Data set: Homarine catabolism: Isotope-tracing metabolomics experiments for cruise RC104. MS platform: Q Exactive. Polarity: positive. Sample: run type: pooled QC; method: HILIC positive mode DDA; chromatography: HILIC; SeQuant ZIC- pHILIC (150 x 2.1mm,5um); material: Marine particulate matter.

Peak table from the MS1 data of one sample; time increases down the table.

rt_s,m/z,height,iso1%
497,355.3676,7.9e3,-
498,124.8973,3.2e4,-
498,159.0915,2.1e4,-
498,95.0495,1.4e4,-
498,224.9481,1.2e4,-
498,188.0916,9.1e3,-
498,140.8711,8.1e3,-
500,149.9710,1.7e4,-
500,289.1752,1.3e4,-
500,286.8635,1.1e4,-
500,142.8691,1.0e4,-
500,176.1432,7.9e3,-
501,137.6360,1.8e4,-
501,138.4752,1.7e4,-
501,219.1417,1.2e4,-
501,165.9237,1.2e4,-
501,309.8716,9.9e3,-
503,138.0843,1.2e4,-
503,216.0957,1.2e4,-
503,138.0251,1.2e4,-
503,101.0793,8.1e3,-
504,248.9902,1.3e4,-
504,133.0759,1.2e4,-
504,443.7382,9.2e3,-
504,336.3255,9.1e3,-
505,159.0762,2.7e4,-
505,93.0577,1.3e4,-
505,317.8427,9.0e3,-
507,163.0977,3.0e4,-
507,310.8893,1.7e4,-
507,180.1179,1.4e4,-
507,373.2327,1.1e4,-
507,445.7357,1.0e4,-
507,175.1156,8.7e3,-
508,84.0579,3.5e4,-
508,121.0397,1.4e4,-
508,208.1000,1.3e4,-
508,603.7449,1.2e4,-
508,110.0715,9.8e3,-
508,99.0920,8.1e3,-
510,158.0810,4.6e4,-
510,116.9846,2.3e4,-
510,605.7429,1.8e4,-
510,114.9867,1.7e4,-
510,312.8873,1.5e4,-
510,246.9923,1.3e4,-
510,195.1221,1.2e4,-
510,179.1209,1.1e4,-
510,138.1402,1.0e4,-
510,607.7407,1.0e4,-
510,131.0814,9.1e3,-
510,423.7893,8.6e3,-
510,109.1014,8.5e3,-
510,308.8914,8.5e3,-
511,399.7541,2.2e4,-
511,395.7583,1.5e4,-
511,299.8836,1.3e4,-
511,179.1621,1.2e4,-
511,110.0603,1.0e4,-
511,199.1049,9.8e3,-
511,200.9332,9.1e3,-
512,176.1046,2.7e4,-
512,80.0500,1.8e4,-
512,215.0885,1.1e4,-
512,339.8322,1.1e4,-
512,512.2232,8.6e3,-
512,187.1261,8.4e3,-
514,84.0578,3.5e4,-
514,397.7562,1.9e4,-
514,341.8301,1.3e4,-
514,179.1042,1.1e4,-
514,438.7828,1.0e4,-
514,425.7873,9.5e3,-
514,183.1602,8.3e3,-
514,88.0397,7.8e3,-
515,283.9061,4.1e4,-
515,82.0142,4.1e4,-
515,285.9039,2.6e4,-
515,226.9828,2.4e4,-
515,93.0218,1.2e4,-
515,179.0537,1.1e4,-
515,94.0529,9.9e3,-
516,143.0702,2.7e4,-
516,222.0969,1.5e4,-
516,195.1226,1.2e4,-
516,392.2870,7.9e3,-
518,102.0916,4.1e4,-
518,317.1338,2.7e4,-
518,471.3534,2.1e4,-
518,281.9082,1.9e4,-
518,266.0743,1.0e4,-
518,202.9662,1.0e4,-
518,82.0656,9.3e3,-
519,204.0865,2.2e4,-
519,83.0560,2.0e4,-
519,151.0351,1.6e4,-
519,222.1333,1.4e4,-
519,200.0681,1.1e4,-
519,172.1329,9.7e3,-
519,169.0969,8.6e3,-
